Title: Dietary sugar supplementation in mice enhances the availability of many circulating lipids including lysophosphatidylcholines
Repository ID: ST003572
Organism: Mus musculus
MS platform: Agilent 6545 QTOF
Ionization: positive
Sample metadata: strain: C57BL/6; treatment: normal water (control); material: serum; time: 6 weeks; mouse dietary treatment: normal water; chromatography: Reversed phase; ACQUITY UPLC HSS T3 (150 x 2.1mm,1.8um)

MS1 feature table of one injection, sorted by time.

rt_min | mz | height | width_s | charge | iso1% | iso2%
22.37 | 960.8 | 8.2e2 | 4 | 1 | 60 | -
22.37 | 939.7 | 3.8e2 | 3 | - | - | -
22.37 | 974.8 | 3.7e2 | 4 | - | - | -
22.37 | 800.7 | 3.1e2 | 5 | - | - | -
22.38 | 924.7 | 2.7e2 | 6 | - | - | -
22.39 | 227.0 | 3.0e2 | 3 | - | - | -
22.40 | 895.7 | 1.2e3 | 5 | 1 | 57 | -
22.40 | 937.7 | 7.5e2 | 6 | 1 | 82 | -
22.40 | 440.4 | 3.9e2 | 34 | - | - | -
22.41 | 893.7 | 5.1e2 | 4 | - | - | -
22.44 | 980.7 | 5.0e2 | 5 | - | - | -
22.44 | 792.6 | 4.1e2 | 5 | - | - | -
22.45 | 893.7 | 1.6e3 | 2 | - | - | -
22.45 | 284.3 | 4.0e2 | 9 | - | - | -
22.46 | 664.6 | 1.2e3 | 2 | - | - | -
22.46 | 936.6 | 3.4e2 | 17 | - | - | -
22.46 | 985.7 | 3.1e2 | 5 | - | - | -
22.47 | 898.7 | 5.4e2 | 5 | - | - | -
22.47 | 1056.7 | 4.1e2 | 4 | - | - | -
22.47 | 1065.7 | 4.0e2 | 6 | - | - | -
22.47 | 964.8 | 2.9e2 | 3 | - | - | -
22.48 | 980.8 | 1.1e3 | 4 | 1 | 71 | -
22.48 | 283.3 | 8.9e2 | 6 | - | - | -
22.48 | 765.6 | 6.5e2 | 97 | - | - | -
22.48 | 1082.7 | 4.7e2 | 6 | 1 | 78 | -
22.48 | 672.4 | 3.0e2 | 4 | - | - | -
22.49 | 1015.7 | 9.7e2 | 8 | - | - | -
22.49 | 367.3 | 6.5e2 | 6 | - | - | -
22.49 | 1055.7 | 4.0e2 | 4 | - | - | -
22.49 | 820.6 | 3.0e2 | 2 | - | - | -
22.50 | 980.3 | 1.7e3 | 4 | - | - | -
22.50 | 1052.9 | 3.8e2 | 5 | 1 | 77 | -
22.50 | 1040.9 | 3.5e2 | 3 | - | - | -
22.50 | 368.3 | 3.0e2 | 2 | - | - | -
22.50 | 696.6 | 2.9e2 | 3 | - | - | -
22.51 | 981.3 | 1.8e3 | 4 | 1 | 87 | -
22.51 | 1007.3 | 1.1e3 | 5 | 1 | 85 | -
22.51 | 736.7 | 8.5e2 | 6 | 1 | 51 | -
22.51 | 707.6 | 8.1e2 | 7 | - | - | -
22.51 | 998.8 | 6.0e2 | 7 | 1 | 75 | -
22.51 | 319.2 | 5.5e2 | 4 | - | - | -
22.52 | 687.6 | 1.4e3 | 7 | - | - | -
22.52 | 1006.7 | 5.3e2 | 7 | 1 | 70 | -
22.52 | 478.4 | 2.7e2 | 4 | - | - | -
22.52 | 1018.8 | 9.9e2 | 6 | - | - | -
22.52 | 1005.7 | 5.2e2 | 8 | - | - | -
22.52 | 278.2 | 5.0e2 | 6 | - | - | -
22.52 | 735.6 | 3.6e2 | 3 | - | - | -
22.53 | 1032.7 | 7.0e2 | 9 | 1 | 69 | -
22.53 | 936.8 | 6.9e2 | 7 | 1 | 70 | -
22.54 | 708.6 | 4.1e2 | 5 | - | - | -
22.55 | 710.6 | 4.5e2 | 7 | - | - | -
22.55 | 983.8 | 3.6e2 | 6 | - | - | -
22.55 | 721.6 | 3.2e2 | 5 | - | - | -
22.55 | 950.8 | 2.9e2 | 8 | - | - | -
22.56 | 283.3 | 6.4e2 | 4 | - | - | -
22.56 | 179.1 | 5.1e2 | 5 | - | - | -
22.56 | 1023.7 | 3.8e2 | 3 | - | - | -
22.57 | 788.7 | 8.9e2 | 2 | - | - | -
22.58 | 871.7 | 7.3e2 | 8 | 1 | 68 | -
22.58 | 529.5 | 5.4e2 | 6 | - | - | -
22.59 | 977.8 | 7.4e2 | 10 | - | - | -
22.61 | 913.7 | 5.6e2 | 4 | 1 | 55 | -
22.61 | 487.4 | 3.2e2 | 6 | - | - | -
22.62 | 937.8 | 3.8e2 | 4 | - | - | -
22.62 | 716.4 | 4.5e2 | 74 | - | - | -
22.63 | 283.3 | 7.9e2 | 4 | - | - | -
22.63 | 960.8 | 2.9e2 | 3 | - | - | -
22.65 | 939.7 | 1.0e3 | 11 | 1 | 88 | -
22.65 | 776.7 | 5.0e2 | 5 | - | - | -
22.65 | 1001.7 | 4.3e2 | 4 | - | - | -
22.65 | 792.6 | 3.7e2 | 12 | - | - | -
22.66 | 930.8 | 4.5e2 | 8 | 1 | 77 | -
22.66 | 1033.7 | 3.9e2 | 5 | - | - | -
22.67 | 1064.9 | 1.3e3 | 5 | 1 | 64 | 30
22.67 | 1055.9 | 4.4e2 | 6 | - | - | -
22.67 | 999.7 | 1.3e3 | 6 | 1 | 64 | -
22.67 | 974.8 | 5.4e2 | 11 | 1 | 60 | -
22.68 | 383.3 | 7.2e2 | 6 | - | - | -
22.68 | 1078.9 | 4.4e2 | 4 | 1 | 98 | -
22.69 | 1004.9 | 1.0e3 | 11 | 1 | 28 | -
22.69 | 957.8 | 7.5e2 | 6 | - | - | -
22.69 | 760.5 | 4.7e2 | 210 | - | - | -
22.69 | 961.7 | 2.9e2 | 4 | - | - | -
22.70 | 1058.7 | 6.2e2 | 8 | 1 | 85 | -
22.71 | 1024.8 | 6.0e2 | 7 | 1 | 70 | -
22.71 | 952.8 | 5.1e2 | 3 | - | - | -
22.72 | 963.8 | 1.2e3 | 2 | - | - | -
22.72 | 956.8 | 8.9e2 | 8 | - | - | -
22.72 | 912.8 | 5.6e2 | 11 | 1 | 83 | -
22.72 | 1010.8 | 3.7e2 | 6 | - | - | -
22.72 | 777.7 | 3.5e2 | 8 | - | - | -
22.73 | 283.3 | 8.0e2 | 9 | - | - | -
22.73 | 953.8 | 4.6e2 | 6 | - | - | -
22.73 | 766.6 | 3.2e2 | 3 | - | - | -
22.73 | 982.7 | 3.0e2 | 8 | - | - | -
22.74 | 898.7 | 8.5e2 | 6 | - | - | -
22.74 | 977.8 | 4.4e2 | 12 | - | - | -
22.74 | 284.3 | 3.6e2 | 5 | - | - | -
22.75 | 842.7 | 1.1e3 | 11 | - | - | -
